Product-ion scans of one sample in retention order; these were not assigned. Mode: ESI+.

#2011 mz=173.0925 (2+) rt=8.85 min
70.0659 48
85.0403 24
86.0971 17
116.0709 100
117.0665 8
127.0869 8
128.0710 5
131.0453 37
132.1022 5
145.0608 11
173.0921 39

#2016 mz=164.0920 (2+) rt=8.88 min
56.0504 20
70.0659 13
72.0816 7
74.0609 6
82.0146 5
82.0657 14
86.0605 6
100.0249 31
100.0762 81
104.0708 5
118.0353 10
118.0865 100
128.0707 18
146.0813 60
164.0919 93

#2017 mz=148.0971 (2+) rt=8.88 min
72.8667 4
74.0244 100
77.9403 4
79.1795 7
79.1964 4
79.2338 4
79.2847 5
79.2897 5
79.3463 4
79.3703 4
82.8519 4
95.1066 4
102.0918 4
130.0868 5
148.0975 6
153.6302 5
153.6441 5

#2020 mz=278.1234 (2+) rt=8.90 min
70.0659 15
100.0762 10
112.0760 5
116.0708 6
128.0708 11
232.1179 7
242.1021 17
260.1129 100
278.1238 16

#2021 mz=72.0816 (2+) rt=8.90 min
55.0551 100
56.0503 6
57.0581 29
72.0815 87

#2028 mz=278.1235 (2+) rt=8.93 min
70.0659 13
100.0761 9
112.0761 4
116.0708 5
128.0709 10
232.1179 7
242.1022 16
260.1129 100
278.1238 17

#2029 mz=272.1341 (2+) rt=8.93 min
57.0343 19
69.0342 10
75.0448 24
85.0291 52
93.0552 100
97.0288 7
127.0391 12
145.0496 23
163.0597 10
255.1074 12

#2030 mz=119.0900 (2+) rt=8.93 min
55.0552 6
56.0585 15
72.0815 30
73.0849 100
119.0901 4

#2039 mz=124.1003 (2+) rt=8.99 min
59.0685 20
77.0920 100

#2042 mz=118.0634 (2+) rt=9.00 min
55.0551 17
72.0815 100

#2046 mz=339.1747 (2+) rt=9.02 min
60.0454 5
72.0816 15
84.0450 10
96.0447 10
98.0605 7
118.0866 7
126.0551 17
138.0549 19
144.0657 13
168.0654 11
186.0763 40
204.0868 100
222.0971 61

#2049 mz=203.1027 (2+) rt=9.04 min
60.0452 35
70.0659 44
116.0709 100
185.0920 11
203.1027 48

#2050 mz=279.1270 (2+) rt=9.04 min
70.0660 10
71.0690 5
100.0760 6
101.0794 4
116.0710 4
128.0707 4
129.0745 4
233.1215 6
243.1056 17
261.1162 100
279.1269 17

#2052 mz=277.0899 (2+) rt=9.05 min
223.1437 1
277.0894 100

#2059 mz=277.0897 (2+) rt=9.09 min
277.0894 100

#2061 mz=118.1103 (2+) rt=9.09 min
55.0551 16
72.0815 100

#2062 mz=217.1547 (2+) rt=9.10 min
70.0659 100
74.0608 4
84.0814 22
116.0708 11
129.1024 18
130.0865 5
147.1129 9
217.1547 19

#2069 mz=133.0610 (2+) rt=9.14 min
57.1880 5
72.0452 27
73.0405 23
75.8335 4
75.9019 4
75.9902 5
77.7494 5
77.9388 7
79.2570 4
79.3618 6
82.7449 5
86.3593 5
86.6018 6
86.7428 5
87.1003 30
90.0556 95
96.2210 7
107.8744 6
115.0506 100
116.1988 5
122.6333 5
137.0529 5

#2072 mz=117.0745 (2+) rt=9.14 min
70.0659 27
71.0692 100
117.0744 34

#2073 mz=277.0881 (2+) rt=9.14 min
79.2959 1
223.1442 1
259.1292 1
277.0894 100

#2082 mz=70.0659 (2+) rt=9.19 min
68.0503 2
70.0660 100

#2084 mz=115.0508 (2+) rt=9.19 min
54.1215 6
55.0189 20
61.0407 5
70.0297 33
70.0662 6
72.0453 16
73.0404 100
75.1285 5
78.5874 4
82.1414 5
82.3748 5
86.3537 5
92.4614 4
94.4280 5
95.8341 5
98.0245 19
107.8682 8
115.0507 75
121.7687 6

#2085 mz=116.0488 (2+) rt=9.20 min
70.0659 100

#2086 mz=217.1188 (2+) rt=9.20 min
56.0504 4
70.0659 100
71.0498 6
74.0608 6
84.0814 89
116.0710 17
129.1024 68
130.0863 21
147.1127 27
154.1227 12
181.1335 8
199.1443 8
200.1275 5
217.1184 39

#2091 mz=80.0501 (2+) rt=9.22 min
53.0395 2
80.0502 100
96.0449 1

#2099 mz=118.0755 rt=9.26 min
55.0551 14
70.0659 7
72.0816 100

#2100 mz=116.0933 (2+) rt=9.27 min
70.0659 100

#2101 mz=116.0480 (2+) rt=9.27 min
70.0659 100

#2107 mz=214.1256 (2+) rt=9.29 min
70.0659 100
71.0692 60
116.0708 15
117.0745 15
214.1268 98

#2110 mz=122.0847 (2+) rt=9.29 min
75.0763 100
122.0847 31

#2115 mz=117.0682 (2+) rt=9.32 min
70.0659 28
71.0692 100

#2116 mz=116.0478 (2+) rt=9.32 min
70.0659 100

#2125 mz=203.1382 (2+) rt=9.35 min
72.0452 5
100.0762 100
125.1077 5
126.0913 10
185.1283 7
186.1122 6
203.1391 73

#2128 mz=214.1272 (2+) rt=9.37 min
70.0659 97
71.0692 57
116.0709 15
117.0743 15
214.1267 100

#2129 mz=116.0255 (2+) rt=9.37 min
70.0659 100

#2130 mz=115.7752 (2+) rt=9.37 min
70.0659 100

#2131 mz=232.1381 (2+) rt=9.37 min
70.0659 50
71.0692 32
116.0709 100
117.0744 87

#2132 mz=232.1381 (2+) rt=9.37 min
70.0659 63
71.0692 38
116.0709 100
117.0744 89

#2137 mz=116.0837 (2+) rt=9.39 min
70.0659 100

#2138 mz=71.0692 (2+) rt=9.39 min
69.0536 1
71.0692 100

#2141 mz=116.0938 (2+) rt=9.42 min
70.0659 100

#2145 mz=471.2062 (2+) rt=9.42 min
70.0659 59
116.0709 100
356.1451 19
471.2091 13

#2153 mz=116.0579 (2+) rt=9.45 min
70.0659 100

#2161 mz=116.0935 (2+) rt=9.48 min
70.0659 100

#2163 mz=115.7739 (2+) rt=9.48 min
70.0659 100

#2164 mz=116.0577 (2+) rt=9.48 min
70.0659 100

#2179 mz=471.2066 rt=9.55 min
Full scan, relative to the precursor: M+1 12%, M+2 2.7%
70.0659 54
116.0710 100
356.1450 18
471.2086 13

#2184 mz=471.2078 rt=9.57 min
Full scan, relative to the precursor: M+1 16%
70.0659 58
116.0709 100
356.1449 18
471.2095 13

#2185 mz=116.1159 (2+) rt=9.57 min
70.0659 100

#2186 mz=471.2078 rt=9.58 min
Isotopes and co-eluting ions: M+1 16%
70.0659 56
116.0709 100
356.1448 17
471.2090 12

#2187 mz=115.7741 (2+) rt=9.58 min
70.0659 100

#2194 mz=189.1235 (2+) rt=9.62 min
84.0815 80
126.0916 100
143.1180 10
189.1236 27

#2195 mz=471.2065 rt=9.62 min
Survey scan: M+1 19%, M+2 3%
70.0659 55
116.0710 100
356.1453 18
471.2088 12

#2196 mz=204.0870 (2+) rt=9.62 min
60.0452 20
69.0343 7
70.0660 6
80.0502 6
81.0341 6
84.0450 44
96.0449 32
97.0289 12
98.0606 25
126.0551 83
127.0390 7
134.0448 9
138.0550 100
140.0706 6
144.0656 93
158.0811 6
168.0656 27
186.0762 45
204.0867 20

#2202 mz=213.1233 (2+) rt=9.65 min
70.0659 100
116.0709 19
213.1234 59

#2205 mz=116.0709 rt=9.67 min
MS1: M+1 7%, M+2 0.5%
70.0659 100
116.0709 31

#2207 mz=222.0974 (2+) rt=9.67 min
56.0502 7
60.0451 20
69.0344 8
70.0660 9
81.0342 7
84.0450 30
96.0448 29
98.0604 25
126.0552 74
138.0550 71
144.0654 92
158.0814 8
168.0655 33
176.0921 8
186.0762 97
204.0867 100
222.0967 9

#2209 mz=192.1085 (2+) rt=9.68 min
98.0782 47
100.0761 5
101.0698 18
127.0761 20
130.0677 27
145.0996 100
146.0813 13
156.0743 14
174.0851 71
192.1085 14

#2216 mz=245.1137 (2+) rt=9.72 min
56.0503 5
70.0659 37
84.0451 37
116.0709 53
181.0972 9
209.0921 11
210.0591 13
227.1028 100
228.0689 10

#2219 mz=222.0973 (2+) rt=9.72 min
56.0503 9
60.0453 14
69.0342 7
70.0658 9
80.0500 7
81.0340 7
84.0451 37
96.0450 26
97.0288 8
98.0604 21
126.0551 83
138.0551 96
140.0709 7
144.0656 100
158.0811 6
168.0657 42
176.0914 8
186.0761 99
204.0867 86
222.0974 7

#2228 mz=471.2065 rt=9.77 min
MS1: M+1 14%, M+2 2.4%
70.0659 55
116.0709 100
356.1452 17
471.2090 11

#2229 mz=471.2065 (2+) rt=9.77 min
70.0659 56
116.0709 100
356.1451 18
471.2093 11

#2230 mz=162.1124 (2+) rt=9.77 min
57.0344 2
58.0659 1
59.0739 1
60.0816 12
85.0291 7
102.0918 6
103.0394 13
162.1126 100

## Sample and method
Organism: Homo sapiens
Instrument: Thermo Q Exactive HF hybrid Orbitrap
Run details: time: infancy; clinical group: peanut allergic; material: feces; chromatography: HILIC; SeQuant ZIC-pHILIC (150 x 2.1 mm,5um); allergic infant: Allergic infant
Project: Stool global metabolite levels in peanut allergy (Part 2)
